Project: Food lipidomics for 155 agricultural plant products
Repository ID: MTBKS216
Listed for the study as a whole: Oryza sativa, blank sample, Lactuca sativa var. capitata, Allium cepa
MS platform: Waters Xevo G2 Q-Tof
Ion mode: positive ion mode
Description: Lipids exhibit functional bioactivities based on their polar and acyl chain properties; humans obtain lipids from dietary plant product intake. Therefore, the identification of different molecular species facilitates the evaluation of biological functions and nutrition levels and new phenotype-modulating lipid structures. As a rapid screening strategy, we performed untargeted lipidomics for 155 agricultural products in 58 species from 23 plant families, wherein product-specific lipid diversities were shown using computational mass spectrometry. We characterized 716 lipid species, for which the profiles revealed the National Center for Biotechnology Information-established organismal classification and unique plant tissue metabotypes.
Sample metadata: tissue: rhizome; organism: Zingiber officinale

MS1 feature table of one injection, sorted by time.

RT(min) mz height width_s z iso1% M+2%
8.61 830.724 4.7e2 6 - - -
8.62 831.716 1.4e3 5 - - -
8.62 714.508 9.6e2 10 - - -
8.62 998.721 9.2e2 3 - - -
8.62 171.151 3.6e2 11 - - -
8.63 111.092 5.3e2 8 - - -
8.63 993.808 4.5e2 4 - - -
8.63 1022.720 3.6e2 8 1 73 -
8.63 834.714 4.0e2 3 1 58 -
8.63 810.752 3.9e2 2 - - -
8.63 114.093 3.8e2 3 - - -
8.63 782.582 3.4e2 7 - - -
8.64 708.724 5.3e2 4 - - -
8.64 716.527 4.2e2 9 - - -
8.64 691.709 4.0e2 4 - - -
8.65 1122.962 6.6e2 6 - - -
8.65 149.021 6.0e2 3 - - -
8.65 914.787 4.9e2 3 - - -
8.66 916.821 1.3e3 3 - - -
8.66 905.765 7.3e2 6 - - -
8.66 986.882 5.7e2 4 - - -
8.66 673.461 4.0e2 4 - - -
8.66 711.679 3.3e2 6 - - -
8.67 929.845 6.8e2 4 - - -
8.67 971.857 5.3e2 4 - - -
8.67 1123.935 3.9e2 4 - - -
8.67 987.864 3.8e2 3 1 78 -
8.67 576.507 3.3e2 5 - - -
8.67 111.095 3.3e2 4 - - -
8.68 1016.876 9.6e2 3 - - -
8.68 929.827 6.7e2 5 - - -
8.68 808.733 3.8e2 7 - - -
8.68 1031.906 3.7e2 5 - - -
8.69 970.873 4.8e2 4 - - -
8.70 1016.898 9.5e2 5 - - -
8.70 970.838 5.8e2 6 - - -
8.70 944.869 4.7e2 5 - - -
8.70 1007.242 3.9e2 2 1 70 -
8.70 139.123 3.3e2 4 - - -
8.72 782.584 6.1e2 4 - - -
